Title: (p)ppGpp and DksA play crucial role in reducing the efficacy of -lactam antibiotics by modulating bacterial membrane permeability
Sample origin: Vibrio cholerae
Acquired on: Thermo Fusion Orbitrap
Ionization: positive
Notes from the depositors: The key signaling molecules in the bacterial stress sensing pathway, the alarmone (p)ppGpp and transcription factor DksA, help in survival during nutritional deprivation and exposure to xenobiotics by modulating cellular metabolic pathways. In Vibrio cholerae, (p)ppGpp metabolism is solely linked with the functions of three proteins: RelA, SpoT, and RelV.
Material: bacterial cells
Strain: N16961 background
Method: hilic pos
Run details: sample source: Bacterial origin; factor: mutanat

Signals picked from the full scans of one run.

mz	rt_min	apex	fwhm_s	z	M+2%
98.975	4.13	5.9e3	16	-	-
493.604	4.13	5.9e3	21	-	-
273.048	4.16	6.4e4	20	-	-
353.222	4.16	3.1e4	177	-	-
412.621	4.16	2.8e4	39	-	-
367.238	4.16	2.7e4	173	-	-
396.647	4.16	2.7e4	39	-	-
468.582	4.16	2.7e4	41	-	-
96.922	4.16	2.5e4	51	-	-
392.652	4.16	1.8e4	39	-	-
347.736	4.16	1.3e4	35	-	-
452.608	4.16	1.2e4	39	-	-
546.509	4.16	1.2e4	35	-	-
269.099	4.16	9.8e3	80	-	-
564.338	4.16	9.6e3	146	-	-
482.559	4.16	9.4e3	35	-	-
266.753	4.16	9.1e3	37	-	-
226.180	4.16	8.5e3	58	-	-
571.531	4.16	7.4e3	14	-	-
884.496	4.16	7.4e3	11	-	-
821.709	4.16	7.2e3	21	-	-
452.322	4.16	7.2e3	142	-	-
134.063	4.16	7.1e3	57	-	-
347.193	4.16	6.2e3	12	-	-
141.913	4.16	5.9e3	25	-	-
188.128	4.16	5.8e3	20	-	-
511.194	4.16	5.7e3	18	-	-
244.787	4.19	2.8e4	43	-	-
116.891	4.19	2.2e4	51	-	-
487.179	4.19	1.8e4	18	-	-
345.213	4.19	1.2e4	16	-	-
286.176	4.19	1.0e4	28	-	-
618.445	4.19	8.9e3	34	-	-
247.094	4.19	8.6e3	60	-	-
283.225	4.19	8.3e3	57	-	-
262.876	4.19	8.2e3	14	-	-
127.123	4.19	7.4e3	115	-	-
172.851	4.19	7.3e3	41	-	-
302.146	4.19	7.3e3	20	-	-
256.264	4.19	7.0e3	73	-	-
878.505	4.19	6.5e3	20	-	-
94.930	4.19	6.5e3	35	-	-
299.054	4.19	6.3e3	18	-	-
104.071	4.19	6.2e3	27	-	-
137.107	4.19	6.0e3	62	-	-
322.714	4.22	2.3e4	41	-	-
266.075	4.22	2.0e4	23	-	-
252.189	4.22	1.5e4	136	-	-
429.914	4.22	9.5e3	20	-	-
634.418	4.22	9.5e3	30	-	-
156.984	4.22	7.9e3	51	-	-
151.097	4.22	7.2e3	69	-	-
664.458	4.22	7.1e3	37	-	-
260.088	4.22	6.7e3	20	-	-
362.974	4.22	6.0e3	55	-	-
290.860	4.25	2.5e4	16	-	-
242.077	4.25	2.3e4	21	-	-
308.832	4.25	1.7e4	16	-	-
270.876	4.25	1.3e4	14	-	-
252.904	4.25	1.2e4	14	-	-
440.723	4.25	9.7e3	12	-	-
588.588	4.25	9.0e3	11	-	-
525.281	4.25	8.0e3	43	-	-
620.442	4.25	7.9e3	35	-	-
280.033	4.25	7.3e3	16	-	-
196.944	4.25	7.2e3	7	-	-
458.694	4.25	6.3e3	12	-	-
664.518	4.25	6.2e3	9	-	-
553.369	4.25	5.9e3	14	-	-
328.223	4.25	5.7e3	12	-	-
112.076	4.25	5.7e3	20	-	-
194.946	4.28	5.6e4	12	-	-
232.902	4.28	3.9e4	14	-	-
306.834	4.28	3.8e4	16	-	-
268.878	4.28	3.3e4	14	-	-
94.065	4.28	3.0e4	352	-	-
216.928	4.28	2.8e4	14	-	-
82.053	4.28	1.8e4	242	-	-
366.790	4.28	1.8e4	12	-	-
364.793	4.28	1.7e4	16	-	-
456.697	4.28	1.2e4	14	-	-
292.858	4.28	1.1e4	12	-	-
234.900	4.28	9.1e3	7	-	-
454.699	4.28	8.8e3	12	-	-
590.585	4.28	8.4e3	9	-	-
298.097	4.28	8.1e3	55	-	-
438.725	4.28	7.9e3	12	-	-
334.303	4.28	7.4e3	143	-	-
333.853	4.28	7.3e3	9	-	-
384.762	4.28	6.5e3	11	-	-
309.247	4.28	6.4e3	20	-	-
490.548	4.28	5.9e3	27	-	-
604.562	4.28	5.8e3	9	-	-
83.061	4.31	2.3e4	357	-	-
382.764	4.31	2.0e4	14	-	-
380.767	4.31	1.9e4	12	-	-
178.972	4.31	1.4e4	12	-	-
172.094	4.31	1.2e4	9	-	-
148.097	4.31	1.0e4	7	-	-
381.217	4.31	6.3e3	60	-	-
146.081	4.31	6.0e3	39	-	-
159.113	4.31	5.8e3	44	-	-
402.212	4.34	2.9e4	11	-	-
263.139	4.34	2.6e4	12	-	-
202.144	4.34	2.5e4	28	-	-
224.078	4.34	1.5e4	25	-	-
188.068	4.34	1.4e4	9	-	-
211.108	4.34	7.9e3	9	-	-
543.939	4.34	7.6e3	18	-	-
246.127	4.34	7.1e3	23	-	-
701.409	4.34	7.1e3	44	-	-
530.629	4.34	6.4e3	9	-	-
239.106	4.37	4.9e4	18	-	-
277.062	4.37	2.5e4	14	-	-
315.018	4.37	8.9e3	18	-	-
617.737	4.37	7.8e3	16	-	-
692.377	4.37	7.3e3	28	-	-
180.102	4.40	3.5e4	25	-	-
396.074	4.40	1.0e4	21	-	-
178.134	4.40	9.8e3	11	-	-
281.009	4.40	6.7e3	12	-	-
107.049	4.40	6.1e3	12	-	-
222.112	4.40	6.0e3	18	-	-
559.778	4.43	8.9e3	16	-	-
411.913	4.43	8.9e3	18	-	-
373.889	4.43	8.5e3	25	-	-
523.173	4.43	6.4e3	30	-	-
258.037	4.43	6.2e3	12	-	-
334.161	4.46	4.1e4	9	-	-
219.134	4.46	3.2e4	20	-	-
391.944	4.46	2.2e4	18	-	-
315.931	4.46	1.5e4	32	-	-
118.065	4.46	1.4e4	28	-	-
468.009	4.46	1.2e4	21	-	-
158.081	4.46	8.8e3	14	-	-
260.161	4.46	8.6e3	9	-	-
615.739	4.46	8.6e3	12	-	-
480.280	4.46	8.1e3	78	-	-
555.784	4.46	7.8e3	14	-	-
243.134	4.46	6.6e3	18	-	-
409.272	4.46	6.5e3	46	-	-
314.064	4.49	7.9e4	9	-	-
276.108	4.49	5.9e4	9	-	-
268.104	4.49	4.3e4	9	-	-
241.998	4.49	4.1e4	28	1	-
481.851	4.49	2.2e4	18	-	-
326.110	4.49	1.8e4	21	-	-
177.000	4.49	1.6e4	16	-	-
485.845	4.49	1.5e4	18	-	-
299.957	4.49	1.2e4	28	-	-
721.507	4.49	1.1e4	34	1	-
633.710	4.49	1.1e4	12	-	-
469.872	4.49	8.4e3	16	-	-
317.182	4.49	7.8e3	21	-	-
354.226	4.49	7.7e3	152	-	-
539.810	4.49	6.9e3	12	-	-
389.863	4.49	6.7e3	23	-	-
144.982	4.49	6.1e3	30	-	-
629.716	4.49	5.9e3	12	-	-
434.937	4.49	5.8e3	14	-	-
244.079	4.52	8.4e4	20	1	-
333.986	4.52	5.8e4	20	1	43
222.097	4.52	5.8e4	19	-	-
103.054	4.52	3.1e4	30	-	-
483.848	4.52	2.8e4	18	-	-
87.100	4.52	2.3e4	37	-	-
186.076	4.52	2.3e4	21	-	-
364.065	4.52	2.1e4	16	-	-
467.874	4.52	1.8e4	18	-	-
465.877	4.52	1.6e4	18	-	-
226.024	4.52	1.6e4	27	-	-
378.102	4.52	1.5e4	21	-	-
149.060	4.52	1.4e4	30	-	-
557.781	4.52	1.3e4	16	-	-
541.807	4.52	1.2e4	16	-	-
631.713	4.52	9.7e3	16	-	-
131.049	4.52	9.7e3	25	-	-
543.804	4.52	8.4e3	14	-	-
317.928	4.52	7.7e3	27	-	-
210.012	4.52	7.6e3	23	-	-
541.941	4.52	7.4e3	18	-	-
175.087	4.52	7.0e3	21	-	-
139.148	4.52	6.9e3	89	-	-
707.643	4.52	6.3e3	11	-	-
254.930	4.52	6.1e3	16	-	-
204.087	4.55	9.8e4	19	1	-
414.215	4.55	9.7e4	9	-	-
434.313	4.55	9.6e4	9	-	-
460.269	4.55	8.5e4	9	-	-
274.274	4.55	6.0e4	7	-	-
304.300	4.55	5.4e4	7	-	-
407.918	4.55	4.0e4	20	-	-
409.916	4.55	3.3e4	20	-	-
318.012	4.55	3.3e4	20	-	-
230.248	4.55	3.3e4	9	-	-
290.171	4.55	1.8e4	11	-	-
157.076	4.55	1.7e4	25	-	-
138.055	4.55	1.6e4	19	-	-
246.145	4.55	1.2e4	11	-	-
320.009	4.55	1.2e4	18	-	-
